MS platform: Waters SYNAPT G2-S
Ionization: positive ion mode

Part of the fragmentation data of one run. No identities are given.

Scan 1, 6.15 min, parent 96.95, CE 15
BIG PEAKS | 83.11

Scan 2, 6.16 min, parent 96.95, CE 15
BIG PEAKS | 59.55

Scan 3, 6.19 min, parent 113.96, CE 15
BIG PEAKS | 89.34 106.37 111.67
MID-SIZE PEAKS | 50.38 52.67 65.85 68.30 91.76 92.67

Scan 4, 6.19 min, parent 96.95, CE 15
BIG PEAKS | 81.35

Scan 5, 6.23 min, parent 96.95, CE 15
BIG PEAKS | 72.95
MID-SIZE PEAKS | 51.01 54.21 60.46 63.49 72.00 77.36 83.59 89.05 90.68
SMALL PEAKS | 72.84

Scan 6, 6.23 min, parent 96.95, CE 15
BIG PEAKS | 58.16 94.81
MID-SIZE PEAKS | 67.28

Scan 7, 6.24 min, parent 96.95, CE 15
BIG PEAKS | 59.91 61.39 92.63
MID-SIZE PEAKS | 51.14 58.52 63.07 67.51 67.93 73.76 88.19

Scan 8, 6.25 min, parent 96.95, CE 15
BIG PEAKS | 57.77 78.83 85.98 94.24 94.43
MID-SIZE PEAKS | 50.86 50.93 62.42

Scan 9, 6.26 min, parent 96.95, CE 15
BIG PEAKS | 52.82 53.81 57.42 89.91 91.56
MID-SIZE PEAKS | 54.08 58.87 63.36 70.48 86.55 87.48

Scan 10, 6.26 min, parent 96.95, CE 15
BIG PEAKS | 71.44 93.41
MID-SIZE PEAKS | 51.94

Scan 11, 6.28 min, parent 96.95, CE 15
BIG PEAKS | 55.71 73.64 74.54 75.51 77.25 82.11
MID-SIZE PEAKS | 51.92 57.56 59.48 65.09 65.76 69.67 95.10

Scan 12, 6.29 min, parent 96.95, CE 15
BIG PEAKS | 93.76

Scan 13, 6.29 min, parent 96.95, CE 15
BIG PEAKS | 58.63 65.37
MID-SIZE PEAKS | 50.36 53.57 54.77 55.42 66.07 69.91 79.14 80.18 87.92

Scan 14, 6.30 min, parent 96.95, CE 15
BIG PEAKS | 79.88 80.00
MID-SIZE PEAKS | 53.51 55.54 56.51 66.22 71.83

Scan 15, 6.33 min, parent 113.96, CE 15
BIG PEAKS | 61.62

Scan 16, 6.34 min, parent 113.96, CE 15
BIG PEAKS | 52.90 72.92 73.26 90.40 97.39 103.79
MID-SIZE PEAKS | 50.47 55.63 56.42 70.44 70.69 72.71 78.28 100.72

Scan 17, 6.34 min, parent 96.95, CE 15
BIG PEAKS | 76.68

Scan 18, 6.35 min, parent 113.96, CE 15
BIG PEAKS | 80.63

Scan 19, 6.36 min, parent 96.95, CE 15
BIG PEAKS | 52.90 62.85 75.22 82.46 83.25
MID-SIZE PEAKS | 54.77 64.86 89.99

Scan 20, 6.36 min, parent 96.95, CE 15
BIG PEAKS | 86.19

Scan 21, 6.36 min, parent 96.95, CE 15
BIG PEAKS | 67.45 68.05 76.29 84.21 87.31 88.27
MID-SIZE PEAKS | 55.86 82.04 90.18

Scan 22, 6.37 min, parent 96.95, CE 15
BIG PEAKS | 51.75

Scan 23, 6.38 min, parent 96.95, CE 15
BIG PEAKS | 55.61 62.75 64.69 88.04
MID-SIZE PEAKS | 63.73 67.36 72.93 76.51 77.78 88.35 89.08 91.57 91.88 97.33

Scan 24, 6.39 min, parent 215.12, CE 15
BIG PEAKS | 209.40
MID-SIZE PEAKS | 80.05 114.94 133.67 147.08 171.07 171.08 173.59 202.77 212.95 215.12
SMALL PEAKS | 102.08 114.91 116.93 129.06 135.07

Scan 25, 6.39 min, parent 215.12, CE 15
BIG PEAKS | 85.02 106.96
MID-SIZE PEAKS | 72.27 86.75 118.91 119.08 146.92 155.07 174.33

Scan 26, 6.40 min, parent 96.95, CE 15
BIG PEAKS | 63.50 79.50 97.03
MID-SIZE PEAKS | 56.98 61.29 68.21 70.11 71.66 91.31 93.34 94.97

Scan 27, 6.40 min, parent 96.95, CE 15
BIG PEAKS | 62.47

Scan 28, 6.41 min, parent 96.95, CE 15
BIG PEAKS | 66.46 69.81 73.13 75.64 77.03 83.61
MID-SIZE PEAKS | 57.44 85.44 85.73 86.65

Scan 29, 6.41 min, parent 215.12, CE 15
BIG PEAKS | 69.02 91.01 133.94 145.22 147.10 163.03 190.13
MID-SIZE PEAKS | 110.97 112.98 118.91 136.93 156.96 195.16 215.12

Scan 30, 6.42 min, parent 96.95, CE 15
BIG PEAKS | 90.79

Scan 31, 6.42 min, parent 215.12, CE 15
BIG PEAKS | 112.98 202.91 210.84
MID-SIZE PEAKS | 74.94 116.90 118.91 123.07 128.90 131.92 164.93 174.08

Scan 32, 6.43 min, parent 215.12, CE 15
BIG PEAKS | 52.26 61.17 63.13 75.48 102.22 103.20 111.04 190.95 205.20 207.21
MID-SIZE PEAKS | 99.26 102.02 156.10 158.34 177.06 198.50 198.81 203.80

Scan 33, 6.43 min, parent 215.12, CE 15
BIG PEAKS | 62.80 65.61 121.10 128.66 130.48 196.34 206.40

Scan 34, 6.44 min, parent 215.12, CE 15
BIG PEAKS | 61.98 74.23 79.95 84.46 126.14 136.62 136.91 137.42 149.10 160.94 162.34 171.52 174.90 187.55
MID-SIZE PEAKS | 61.52 68.61 72.12 162.68

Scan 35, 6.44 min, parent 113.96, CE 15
BIG PEAKS | 53.16 78.34 90.41

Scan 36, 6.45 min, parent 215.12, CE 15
BIG PEAKS | 215.12
MID-SIZE PEAKS | 122.96 136.93 149.09 162.12

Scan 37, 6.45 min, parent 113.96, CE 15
BIG PEAKS | 77.03

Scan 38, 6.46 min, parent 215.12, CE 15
BIG PEAKS | 129.97 158.67 215.12
MID-SIZE PEAKS | 50.56 56.65 82.87 83.04 93.20 94.39 95.06 97.32 112.97 119.05 120.12 142.07 159.34 176.89 199.31

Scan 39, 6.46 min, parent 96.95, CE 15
BIG PEAKS | 74.62 82.72
MID-SIZE PEAKS | 66.96

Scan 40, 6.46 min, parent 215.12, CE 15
BIG PEAKS | 103.99 177.89 202.12 215.12
MID-SIZE PEAKS | 94.14 96.07 96.96 136.92 147.11 171.03

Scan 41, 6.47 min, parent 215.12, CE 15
BIG PEAKS | 67.08 72.21 179.99 184.22 195.70 201.04 202.91
MID-SIZE PEAKS | 69.35 88.93 92.14 99.53 100.92 133.92 154.28 157.10 161.18 191.46 215.12

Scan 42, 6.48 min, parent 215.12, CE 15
BIG PEAKS | 116.93 135.79 157.08 215.12 215.13
MID-SIZE PEAKS | 76.51 113.96 122.94 124.92 124.96 132.99 143.93 148.07 167.80 173.04 175.87

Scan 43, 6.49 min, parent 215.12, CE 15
BIG PEAKS | 53.39 70.22 90.53 134.94 215.12
MID-SIZE PEAKS | 73.27 82.17 112.04 116.93 117.89 123.02 140.60 187.66 187.91 198.29 201.21 210.90 212.53

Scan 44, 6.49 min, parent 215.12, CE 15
BIG PEAKS | 132.94 215.12
MID-SIZE PEAKS | 136.92 154.97 172.98 197.76 198.97 202.12

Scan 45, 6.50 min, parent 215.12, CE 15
BIG PEAKS | 173.08 215.12
MID-SIZE PEAKS | 51.43 55.91 81.57 83.04 90.43 104.16 111.04 119.18 133.46 136.72 140.95 151.80 153.91 174.59 185.29
SMALL PEAKS | 88.58

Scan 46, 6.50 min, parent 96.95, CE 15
BIG PEAKS | 51.35

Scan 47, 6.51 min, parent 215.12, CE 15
BIG PEAKS | 215.12
MID-SIZE PEAKS | 82.06 104.95 106.95 118.17 118.91 131.94 141.01 154.97

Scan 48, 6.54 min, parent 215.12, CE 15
BIG PEAKS | 132.90 139.47 155.06 201.04 215.12 215.14
MID-SIZE PEAKS | 109.07 116.93 159.30

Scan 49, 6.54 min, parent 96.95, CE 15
BIG PEAKS | 52.01 81.85

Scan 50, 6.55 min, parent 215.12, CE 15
BIG PEAKS | 93.06 215.12
MID-SIZE PEAKS | 82.97 89.51 118.92 154.99 177.11 215.13

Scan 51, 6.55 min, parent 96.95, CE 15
BIG PEAKS | 93.90

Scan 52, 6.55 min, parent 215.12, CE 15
BIG PEAKS | 215.12
MID-SIZE PEAKS | 50.23 84.14 86.56 87.71 101.74 116.93 118.75 130.90 130.97 146.41 158.03 158.35 161.83 166.22 169.08 184.36 210.78

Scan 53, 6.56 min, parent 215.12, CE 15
BIG PEAKS | 215.12
MID-SIZE PEAKS | 77.03 87.29 100.95 114.94 122.61 128.94 155.07 165.07 215.34

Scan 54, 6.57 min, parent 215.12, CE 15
BIG PEAKS | 57.46 76.02 105.95 111.09 115.44 120.82 126.01 215.12
MID-SIZE PEAKS | 52.76 94.25 118.91 144.60 149.68 163.23 169.89 177.52 180.72 182.13

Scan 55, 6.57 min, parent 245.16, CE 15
BIG PEAKS | 77.97 85.02 121.07 175.83 182.13
MID-SIZE PEAKS | 55.99 79.05 81.05 163.10 167.93 175.80 175.94 194.87 202.89

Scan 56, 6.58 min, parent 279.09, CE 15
BIG PEAKS | 201.04 279.09
MID-SIZE PEAKS | 77.03 95.00 117.02 129.06 151.91 153.06 154.08 171.03 173.05 199.02 201.10 201.22 202.04 202.09 243.90 249.09

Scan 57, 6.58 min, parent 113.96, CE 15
BIG PEAKS | 106.08
MID-SIZE PEAKS | 94.09

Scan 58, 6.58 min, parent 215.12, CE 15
BIG PEAKS | 215.12
MID-SIZE PEAKS | 84.96 119.08 125.02 128.07 134.09 155.06 156.88
SMALL PEAKS | 72.95 92.12 136.92 137.93 141.00 141.96 162.09 171.09 214.82

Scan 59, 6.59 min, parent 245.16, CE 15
BIG PEAKS | 139.10 144.10 156.94 185.11 226.08
MID-SIZE PEAKS | 117.11 122.95 148.89 165.04

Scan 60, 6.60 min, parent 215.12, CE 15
BIG PEAKS | 215.12
MID-SIZE PEAKS | 53.40 60.03 65.51 86.01 105.32 116.66 118.92 134.54 139.93 145.54 151.94 162.84 163.64 170.70 185.52 212.63 215.14
